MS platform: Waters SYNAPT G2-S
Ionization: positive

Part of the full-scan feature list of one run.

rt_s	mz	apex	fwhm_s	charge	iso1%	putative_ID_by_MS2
632	799.5205	5.1e3	33	-	-
632	806.5198	4.6e3	29	-	-
632	810.5161	4.6e3	34	-	-
632	756.4848	4.4e3	21	-	-
632	802.5168	4.4e3	54	1	73
632	772.4854	3.9e3	58	-	-
632	770.4856	3.8e3	67	-	-
632	697.4385	3.7e3	37	1	66
632	753.4907	3.6e3	75	-	-
632	695.4501	3.5e3	46	-	-
632	844.5307	3.4e3	50	-	-
632	819.5200	3.4e3	38	-	-
632	704.4470	3.4e3	41	-	-
632	832.5234	3.3e3	41	-	-
632	740.4856	3.2e3	25	-	-
632	747.4618	3.2e3	66	-	-
632	821.5338	3.2e3	74	-	-
632	830.5236	3.1e3	79	-	-
632	781.0973	2.9e3	58	-	-
632	751.8788	2.8e3	58	-	-
632	777.3054	2.7e3	24	-	-
632	728.4541	2.7e3	70	-	-
632	847.5471	2.7e3	87	-	-
632	831.1316	2.6e3	41	-	-
632	810.7203	2.6e3	38	-	-
632	791.4899	2.6e3	34	-	-
632	787.5162	2.6e3	50	-	-
632	767.6762	2.6e3	29	-	-
632	788.5302	2.4e3	41	-	-
632	768.4720	2.2e3	46	-	-
632	723.2853	2.2e3	41	-	-
635	848.5365	1.0e4	45	1	51
635	747.4769	6.4e3	29	1	65
635	733.4741	4.5e3	33	-	-
635	764.4839	4.2e3	21	-	-
635	829.5310	3.9e3	38	-	-
635	786.4967	3.9e3	63	1	80
635	785.4885	3.6e3	38	-	-
635	709.4367	3.6e3	90	-	-
635	725.4662	3.6e3	78	1	60
635	707.4586	3.4e3	102	-	-
635	792.5160	3.3e3	29	-	-
635	735.4630	3.3e3	41	-	-
635	763.2917	3.2e3	29	-	-
635	717.4675	2.7e3	67	-	-
635	744.2694	2.5e3	24	-	-
635	776.6853	2.4e3	24	-	-
639	737.4666	4.3e3	79	-	-
639	765.4985	3.9e3	82	-	-
639	842.5435	3.8e3	62	-	-
639	708.4518	3.6e3	46	-	-
639	757.8827	3.4e3	33	-	-
639	729.6465	3.4e3	49	-	-
639	807.5090	3.2e3	33	-	-
639	763.4960	3.2e3	92	-	-
639	813.5351	3.1e3	29	-	-
639	731.4786	3.0e3	25	-	-
639	706.4485	3.0e3	62	-	-
639	725.6629	2.9e3	29	-	-
639	772.5060	2.8e3	42	-	-
639	837.5431	2.6e3	74	-	-
639	792.7007	2.6e3	46	-	-
639	753.4622	2.4e3	46	-	-
639	764.3114	2.4e3	33	-	-
639	691.4343	2.3e3	45	-	-
639	726.9667	2.3e3	36	-	-
639	664.4262	2.3e3	61	-	-
639	835.5207	2.2e3	33	-	-
639	796.5814	2.2e3	29	-	-
639	783.9016	2.2e3	29	-	-
644	738.4672	5.0e3	61	-	-
644	758.4876	4.6e3	25	-	-
644	718.6109	4.1e3	24	-	-
644	801.5109	4.0e3	29	-	-
644	722.4622	3.9e3	33	-	-
644	776.4895	3.4e3	29	-	-
644	741.4685	3.4e3	41	-	-
644	690.4403	3.1e3	83	-	-
644	836.5261	3.0e3	29	-	-
644	777.5046	3.0e3	46	-	-
644	720.4545	2.9e3	102	-	-
644	699.4432	2.7e3	41	-	-
644	768.2961	2.5e3	16	-	-
644	715.4720	2.5e3	33	-	-
644	708.2515	2.4e3	21	-	-
644	801.3106	2.3e3	78	-	-
644	792.9032	2.3e3	66	-	-
644	773.9922	2.3e3	70	2	111
644	811.0088	2.2e3	34	2	144
647	696.4413	4.2e3	25	-	-
647	775.5029	4.2e3	29	-	-
647	717.4528	4.1e3	34	-	-
647	812.5158	4.1e3	22	-	-
647	740.4751	3.8e3	41	-	-
647	702.4438	3.8e3	50	-	-
647	748.4748	3.6e3	37	-	-
647	751.4810	3.5e3	63	-	-
647	804.5128	3.5e3	83	-	-
647	805.5204	3.3e3	41	-	-
647	714.4662	3.2e3	32	-	-
647	785.9106	2.8e3	21	-	-
647	731.4603	2.7e3	66	-	-
647	816.3157	2.4e3	49	-	-
647	804.3185	2.3e3	25	-	-
652	834.5970	2.5e4	33	1	57	PC 40:6, C48H84NO8P [M+H]+
652	746.4851	4.0e3	51	-	-
652	716.4528	3.7e3	53	-	-
652	762.4945	3.6e3	99	-	-
652	741.4602	3.5e3	17	-	-
652	790.4997	3.3e3	58	-	-
652	767.4933	3.0e3	41	-	-
652	709.4548	2.7e3	82	-	-
652	782.5062	2.6e3	22	-	-
652	746.2876	2.3e3	41	-	-
656	806.5623	3.0e4	25	1	48
656	822.5389	1.3e4	25	-	-
661	825.5243	4.1e3	63	-	-
661	719.4589	4.1e3	78	-	-
661	820.5356	3.5e3	50	-	-
661	710.4622	3.0e3	62	-	-
661	827.9323	2.5e3	32	-	-
661	748.8807	2.2e3	34	-	-
664	793.5028	2.9e3	49	-	-
664	795.5225	2.6e3	20	-	-
664	846.0545	2.4e3	25	-	-
668	694.4343	3.9e3	66	-	-
668	835.5491	3.3e3	61	-	-
668	741.4798	3.2e3	37	-	-
668	777.9043	2.9e3	32	-	-
668	829.5147	2.7e3	20	-	-
668	820.5154	2.7e3	53	-	-
668	730.2803	2.7e3	29	-	-
668	743.4667	2.6e3	41	-	-
668	767.4762	2.6e3	49	-	-
668	715.4575	2.5e3	53	-	-
668	730.4672	2.4e3	70	-	-
668	710.9531	2.3e3	41	-	-
673	312.3255	1.1e6	13	-	-
676	797.4989	3.5e3	37	-	-
676	441.2952	3.1e3	17	-	-
676	726.4527	2.7e3	22	-	-
676	723.4603	2.4e3	29	-	-
676	819.5166	2.3e3	41	-	-
676	749.4849	2.2e3	54	-	-
676	825.5356	2.2e3	37	-	-
681	817.5260	2.8e3	24	-	-
681	696.4450	2.7e3	32	-	-
681	665.4133	2.3e3	44	-	-
681	754.4741	2.2e3	25	-	-
681	806.5161	2.2e3	41	-	-
685	769.4883	3.8e3	78	1	44
685	714.4543	3.1e3	25	-	-
685	796.5030	2.6e3	29	-	-
685	839.5378	2.4e3	37	-	-
689	797.5175	2.9e3	20	-	-
689	803.5280	2.3e3	24	-	-
689	813.5089	2.2e3	29	-	-
689	823.5461	2.2e3	37	-	-
693	787.5476	3.5e3	15	-	-
693	822.5513	2.2e3	41	-	-
693	816.5310	2.2e3	15	-	-
701	655.4740	3.5e3	29	-	-
705	772.5809	3.8e3	54	-	-
710	663.4498	1.3e5	13	1	42
710	685.4315	1.0e5	13	1	42
710	701.4053	3.9e4	13	1	41
710	607.3876	2.9e4	13	1	44
710	495.2631	2.5e4	13	-	-	C30H40O4P+
710	551.3255	1.8e4	13	-	-
713	708.5073	1.8e5	20	1	44
713	736.5381	1.0e4	17	-	-
722	832.5777	1.5e4	37	-	-
722	811.5996	1.3e4	62	-	-
722	848.5504	8.3e3	42	1	45
733	812.6042	4.2e3	57	-	-
758	780.5494	1.7e4	28	1	45
758	802.5319	7.2e3	25	-	-
758	818.5061	3.8e3	20	1	46
762	689.5434	6.2e3	17	-	-
762	705.5191	2.8e3	13	-	-
795	124.0870	7.5e3	36	-	-
799	103.9555	1.2e4	21	-	-
799	144.9820	7.3e3	24	-	-
799	715.5400	6.3e3	13	-	-
799	105.9537	5.4e3	24	-	-
799	146.9803	3.3e3	24	-	-
799	229.1407	3.1e3	26	-	-
804	808.5787	3.4e5	13	1	42	C44H84NNaO8P+
804	828.5476	2.4e5	16	1	46	C46H80NO8P [M+Na]+
804	824.5524	1.2e5	16	-	-
804	844.5218	1.2e5	16	1	47
804	798.5367	1.2e5	16	1	43
804	804.5474	8.1e4	13	1	53
804	820.5210	4.1e4	13	-	-
804	826.5588	3.1e4	16	1	38
804	778.5319	3.0e4	16	1	45
804	769.4738	1.2e4	16	1	67
804	795.5675	9.5e3	16	2	94
804	795.5118	9.0e3	16	-	-
804	793.5543	7.5e3	21	2	52
804	819.5689	7.2e3	12	-	-
804	806.0586	7.1e3	12	-	-
804	794.5612	6.9e3	16	-	-
804	807.0614	6.2e3	12	-	-
804	803.5350	6.2e3	12	-	-
804	818.5110	5.9e3	12	-	-
804	785.4506	5.9e3	16	-	-
804	773.5239	3.4e3	21	-	-
804	816.5636	3.2e3	29	-	-
807	760.5810	7.5e5	17	1	43	C42H82NO8P [M+H]+
807	786.5969	6.4e5	17	1	45	PC 36:2, C44H84NO8P [M+H]+
807	782.5642	4.9e5	13	1	44	C42H82NNaO8P+
807	806.5653	4.1e5	17	1	46	PC 38:6, C46H80NO8P [M+H]+
807	758.5641	7.4e4	17	1	45
807	756.5492	6.7e4	17	1	49
807	813.6799	5.4e4	17	-	-
807	832.5787	4.4e4	16	1	52
807	780.5480	3.9e4	17	1	51
807	734.5649	3.2e4	17	1	44
807	703.5701	2.8e4	12	-	-
807	184.0730	2.4e4	21	-	-
807	834.5923	2.3e4	13	1	44
807	768.5485	1.4e4	17	1	50
807	835.6610	1.4e4	13	-	-
807	802.5406	1.1e4	21	1	50
807	792.5492	9.2e3	12	-	-
807	790.5323	7.2e3	16	-	-
807	746.5661	6.8e3	38	-	-
807	814.6379	6.7e3	21	-	-
807	765.5207	6.4e3	21	-	-
807	815.6305	5.9e3	21	-	-
807	776.5531	5.6e3	12	-	-
807	810.5258	5.3e3	29	-	-
807	725.5536	4.9e3	29	-	-
807	746.6007	4.5e3	16	-	-
807	724.4939	3.9e3	25	-	-
807	725.5393	3.7e3	29	-	-
807	783.5133	3.7e3	21	-	-
807	730.5355	3.2e3	21	-	-
807	787.5032	3.2e3	26	-	-
811	399.7677	1.2e4	12	2	49
811	319.1932	1.1e4	12	-	-
811	321.2086	1.1e4	12	-	-
811	412.7761	9.6e3	12	-	-
811	367.1928	7.8e3	12	-	-
811	422.7595	6.7e3	12	-	-
811	117.9592	4.5e3	12	-	-
816	113.9637	7.2e4	33	1	5
820	111.9684	3.7e3	33	-	-
820	241.8832	3.7e3	22	-	-
820	213.8881	2.8e3	22	1	24
824	131.9297	7.8e3	17	-	-
828	133.9276	3.1e3	17	-	-
836	137.9874	2.6e4	56	1	7
844	411.7553	2.2e3	61	1	33
